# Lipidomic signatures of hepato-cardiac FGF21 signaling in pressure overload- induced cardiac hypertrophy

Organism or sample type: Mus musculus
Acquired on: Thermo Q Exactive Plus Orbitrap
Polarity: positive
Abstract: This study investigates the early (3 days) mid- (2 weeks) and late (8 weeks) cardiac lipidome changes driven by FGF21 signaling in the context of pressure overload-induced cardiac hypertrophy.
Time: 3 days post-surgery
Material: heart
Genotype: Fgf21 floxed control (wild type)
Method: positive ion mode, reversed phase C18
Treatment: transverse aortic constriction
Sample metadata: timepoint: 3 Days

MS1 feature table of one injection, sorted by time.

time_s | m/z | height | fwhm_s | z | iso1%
915 | 1023.8177 | 1.4e6 | 13 | - | -
915 | 1009.7952 | 1.2e6 | 10 | - | -
915 | 1050.8449 | 9.6e5 | 15 | 1 | 65
915 | 980.7684 | 9.6e5 | 8 | 1 | 78
915 | 854.7223 | 7.3e5 | 8 | 1 | 49
915 | 884.7693 | 6.8e5 | 6 | - | -
915 | 908.7696 | 5.0e5 | 13 | 1 | 84
915 | 1037.8095 | 5.0e5 | 19 | - | -
917 | 976.8306 | 1.8e6 | 8 | 1 | 61
917 | 869.7225 | 1.1e6 | 6 | - | -
917 | 1070.8153 | 6.1e5 | 8 | 1 | 91
917 | 636.5558 | 2.0e5 | 23 | - | -
917 | 183.1013 | 1.5e5 | 129 | - | -
919 | 1002.8458 | 1.8e6 | 8 | 1 | 66
919 | 978.8455 | 1.7e6 | 6 | - | -
919 | 985.7983 | 1.6e6 | 8 | - | -
919 | 1020.7733 | 7.5e5 | 17 | 1 | 62
919 | 950.8154 | 5.3e5 | 6 | - | -
919 | 1090.8755 | 4.0e5 | 19 | 1 | 83
921 | 1200.8920 | 9.6e5 | 10 | 1 | 80
921 | 1484.0373 | 7.6e5 | 15 | - | -
921 | 830.7230 | 7.3e5 | 8 | 1 | 63
921 | 615.5340 | 6.5e5 | 15 | - | -
921 | 1466.0081 | 6.4e5 | 10 | - | -
921 | 1226.9077 | 4.9e5 | 8 | 1 | 87
921 | 677.5500 | 2.8e5 | 10 | - | -
923 | 924.7718 | 1.8e6 | 6 | - | -
923 | 1046.8158 | 1.7e6 | 8 | 1 | 84
923 | 936.7799 | 1.5e6 | 8 | - | -
923 | 923.7488 | 1.5e6 | 8 | - | -
923 | 399.2519 | 1.5e6 | 6 | - | -
923 | 708.1924 | 1.2e6 | 6 | 3 | 125
923 | 1050.8465 | 8.0e5 | 8 | - | -
923 | 956.7669 | 6.6e5 | 17 | 1 | 74
923 | 1066.8453 | 3.6e5 | 19 | - | -
923 | 704.5154 | 1.6e5 | 139 | - | -
925 | 920.1955 | 1.1e6 | 6 | - | -
925 | 766.6916 | 1.1e6 | 6 | - | -
925 | 740.6758 | 6.3e5 | 13 | - | -
925 | 1419.0033 | 6.1e5 | 10 | 1 | 87
925 | 1401.9788 | 5.0e5 | 10 | - | -
925 | 1459.9954 | 3.0e5 | 13 | 1 | 92
925 | 515.5372 | 1.6e5 | 38 | - | -
927 | 988.8040 | 1.4e6 | 12 | - | -
927 | 604.5374 | 1.2e6 | 10 | - | -
927 | 834.7544 | 8.1e5 | 6 | - | -
927 | 974.7955 | 5.9e5 | 12 | - | -
927 | 385.2727 | 4.4e5 | 10 | - | -
930 | 1080.8932 | 1.8e6 | 8 | 1 | 76
930 | 902.8161 | 6.8e5 | 10 | - | -
932 | 929.8355 | 1.5e6 | 6 | - | -
932 | 1029.8664 | 1.3e6 | 12 | - | -
932 | 856.7391 | 1.2e6 | 17 | 1 | 60
932 | 1012.8064 | 8.7e5 | 6 | - | -
932 | 958.7849 | 7.8e5 | 14 | 1 | 74
932 | 1027.8498 | 6.8e5 | 16 | - | -
932 | 975.7376 | 4.8e5 | 13 | - | -
932 | 754.6919 | 2.9e5 | 12 | - | -
934 | 330.3360 | 1.8e5 | 148 | - | -
934 | 1434.0229 | 1.3e5 | 10 | - | -
936 | 995.8460 | 5.8e5 | 10 | - | -
936 | 1486.0547 | 4.1e5 | 8 | - | -
936 | 780.7075 | 3.3e5 | 8 | - | -
936 | 300.2008 | 2.0e5 | 31 | - | -
936 | 372.2734 | 1.3e5 | 35 | - | -
936 | 518.3316 | 1.1e5 | 10 | - | -
938 | 1030.8512 | 1.8e6 | 12 | 1 | 73
938 | 1056.8344 | 1.4e6 | 12 | 1 | 70
938 | 1044.8577 | 1.1e6 | 12 | 1 | 99
938 | 1002.8217 | 6.3e5 | 14 | - | -
938 | 1228.9234 | 4.3e5 | 8 | 1 | 101
938 | 1049.8333 | 3.8e5 | 27 | - | -
938 | 929.7597 | 3.2e5 | 10 | - | -
938 | 239.1484 | 3.1e5 | 101 | - | -
938 | 474.2848 | 3.0e5 | 271 | - | -
938 | 462.3058 | 2.8e5 | 222 | - | -
938 | 376.2684 | 2.5e5 | 14 | - | -
938 | 358.3670 | 1.9e5 | 91 | - | -
938 | 446.2740 | 1.9e5 | 16 | - | -
940 | 1421.0196 | 1.6e6 | 10 | 1 | 91
940 | 832.7388 | 1.6e6 | 8 | 1 | 54
940 | 1403.9942 | 1.1e6 | 8 | 1 | 94
940 | 984.7997 | 8.5e5 | 12 | 1 | 84
940 | 806.7230 | 5.6e5 | 10 | 1 | 47
940 | 1042.8488 | 2.5e5 | 16 | - | -
940 | 515.4234 | 2.4e5 | 56 | - | -
940 | 430.2792 | 1.4e5 | 18 | - | -
940 | 430.3154 | 1.3e5 | 16 | - | -
942 | 1457.0263 | 1.9e6 | 10 | 1 | 47
942 | 1483.0423 | 1.5e6 | 10 | - | -
942 | 1066.8787 | 1.2e6 | 8 | - | -
942 | 1080.8943 | 9.6e5 | 8 | 1 | 77
942 | 1015.8247 | 4.0e5 | 12 | - | -
942 | 977.7555 | 3.9e5 | 14 | 1 | 57
944 | 992.8357 | 1.8e6 | 6 | 1 | 76
944 | 1019.8497 | 1.1e6 | 18 | - | -
944 | 502.3154 | 6.3e5 | 37 | 1 | 35
944 | 406.2795 | 3.9e5 | 208 | - | -
944 | 390.2482 | 2.1e5 | 219 | - | -
944 | 500.3702 | 1.5e5 | 14 | - | -
944 | 272.1848 | 1.1e5 | 18 | - | -
946 | 934.7612 | 1.4e6 | 6 | 1 | 82
946 | 768.7075 | 1.4e6 | 8 | 1 | 55
946 | 1068.8933 | 9.6e5 | 16 | 1 | 89
946 | 1082.9083 | 8.1e5 | 10 | 1 | 71
946 | 1094.9083 | 2.3e5 | 14 | - | -
946 | 448.3259 | 1.8e5 | 10 | - | -
946 | 402.2478 | 1.6e5 | 16 | - | -
946 | 504.3524 | 1.5e5 | 54 | - | -
946 | 492.3164 | 1.5e5 | 203 | - | -
948 | 932.8521 | 1.4e6 | 12 | - | -
948 | 905.8362 | 1.3e6 | 10 | - | -
948 | 549.4874 | 3.9e5 | 8 | - | -
950 | 180.1015 | 1.9e5 | 14 | - | -
950 | 404.2999 | 1.8e5 | 29 | - | -
950 | 176.1277 | 1.4e5 | 37 | - | -
952 | 186.0578 | 1.8e6 | 18 | - | -
952 | 651.5344 | 1.4e6 | 8 | - | -
952 | 846.7384 | 1.3e6 | 16 | - | -
952 | 954.8203 | 1.1e6 | 10 | - | -
952 | 939.7882 | 1.1e6 | 10 | - | -
952 | 274.2732 | 1.0e6 | 86 | - | -
952 | 302.3045 | 3.2e5 | 56 | - | -
952 | 222.1486 | 2.2e5 | 218 | - | -
952 | 502.3729 | 2.2e5 | 78 | - | -
952 | 813.6834 | 1.7e5 | 16 | - | -
952 | 422.2748 | 1.6e5 | 99 | - | -
954 | 989.8271 | 1.8e6 | 8 | - | -
954 | 1006.8504 | 1.6e6 | 8 | 1 | 84
954 | 1423.0348 | 1.3e6 | 10 | 1 | 79
954 | 1032.8655 | 1.2e6 | 20 | - | -
954 | 1406.0084 | 8.3e5 | 10 | 1 | 92
954 | 396.3315 | 2.8e5 | 221 | - | -
954 | 943.7145 | 2.8e5 | 12 | - | -
954 | 195.1223 | 2.7e5 | 55 | - | -
954 | 378.2481 | 2.2e5 | 216 | - | -
954 | 416.2639 | 1.9e5 | 207 | - | -
954 | 366.2480 | 1.8e5 | 215 | - | -
954 | 283.1743 | 1.8e5 | 66 | - | -
954 | 163.0749 | 1.4e5 | 20 | - | -
956 | 1058.9094 | 1.9e6 | 10 | 1 | 73
956 | 956.8034 | 1.2e6 | 16 | - | -
956 | 808.7392 | 1.0e6 | 8 | - | -
956 | 1449.0499 | 9.6e5 | 12 | 1 | 82
956 | 979.7705 | 9.1e5 | 14 | 1 | 56
956 | 782.7229 | 6.8e5 | 10 | 1 | 52
956 | 1433.0267 | 5.5e5 | 16 | - | -
956 | 953.7282 | 4.7e5 | 20 | - | -
956 | 778.5897 | 2.5e5 | 68 | - | -
956 | 364.2320 | 1.8e5 | 14 | - | -
956 | 631.5661 | 1.7e5 | 18 | - | -
958 | 887.7700 | 9.1e5 | 8 | - | -
958 | 1000.8018 | 8.9e5 | 24 | 1 | 64
958 | 1084.8653 | 5.0e5 | 10 | 1 | 78
958 | 1476.0691 | 4.4e5 | 14 | 1 | 62
958 | 1012.8293 | 4.3e5 | 8 | - | -
958 | 1070.9101 | 3.8e5 | 14 | 1 | 85
958 | 388.2689 | 3.4e5 | 188 | - | -
958 | 1084.9256 | 2.8e5 | 8 | 1 | 84
958 | 460.3266 | 2.3e5 | 187 | - | -
958 | 929.8110 | 2.1e5 | 16 | - | -
958 | 450.3052 | 2.1e5 | 33 | - | -
958 | 1005.7872 | 1.9e5 | 8 | - | -
960 | 1050.8465 | 1.6e6 | 8 | - | -
960 | 1008.8672 | 1.2e6 | 8 | 1 | 83
960 | 1022.8733 | 7.9e5 | 8 | 1 | 60
960 | 376.2688 | 2.0e5 | 183 | - | -
960 | 504.3529 | 1.9e5 | 183 | - | -
960 | 400.2685 | 1.7e5 | 22 | - | -
960 | 502.3366 | 1.4e5 | 35 | - | -
962 | 937.7795 | 1.7e6 | 6 | - | -
962 | 911.7673 | 2.4e5 | 16 | - | -
964 | 988.8316 | 9.4e5 | 10 | - | -
964 | 880.8327 | 3.8e5 | 14 | - | -
964 | 446.3109 | 3.3e5 | 211 | - | -
964 | 958.8188 | 3.3e5 | 20 | - | -
966 | 890.7967 | 1.2e6 | 10 | - | -
966 | 551.5028 | 8.5e5 | 8 | - | -
966 | 1053.8657 | 6.6e5 | 20 | - | -
966 | 415.2107 | 6.1e5 | 48 | - | -
966 | 468.3888 | 2.8e5 | 28 | - | -
966 | 300.1437 | 2.8e5 | 67 | - | -
966 | 472.3252 | 2.1e5 | 18 | - | -
966 | 227.1749 | 1.9e5 | 95 | - | -
966 | 318.1907 | 1.9e5 | 204 | - | -
968 | 998.8733 | 1.9e6 | 8 | - | -
968 | 941.8049 | 1.2e6 | 10 | - | -
968 | 956.8361 | 8.6e5 | 6 | - | -
968 | 473.2641 | 5.5e5 | 8 | - | -
968 | 938.7895 | 4.1e5 | 10 | - | -
968 | 512.4159 | 2.0e5 | 191 | - | -
968 | 332.2061 | 2.0e5 | 66 | - | -
968 | 420.2583 | 2.0e5 | 59 | - | -
968 | 228.1956 | 1.8e5 | 172 | - | -
968 | 334.1849 | 1.8e5 | 56 | - | -
970 | 1060.9257 | 1.7e6 | 16 | 1 | 73
970 | 931.7715 | 1.4e6 | 16 | 1 | 82
970 | 981.7869 | 1.2e6 | 10 | 1 | 71
970 | 605.5504 | 6.9e5 | 10 | - | -
970 | 448.2902 | 2.4e5 | 222 | - | -
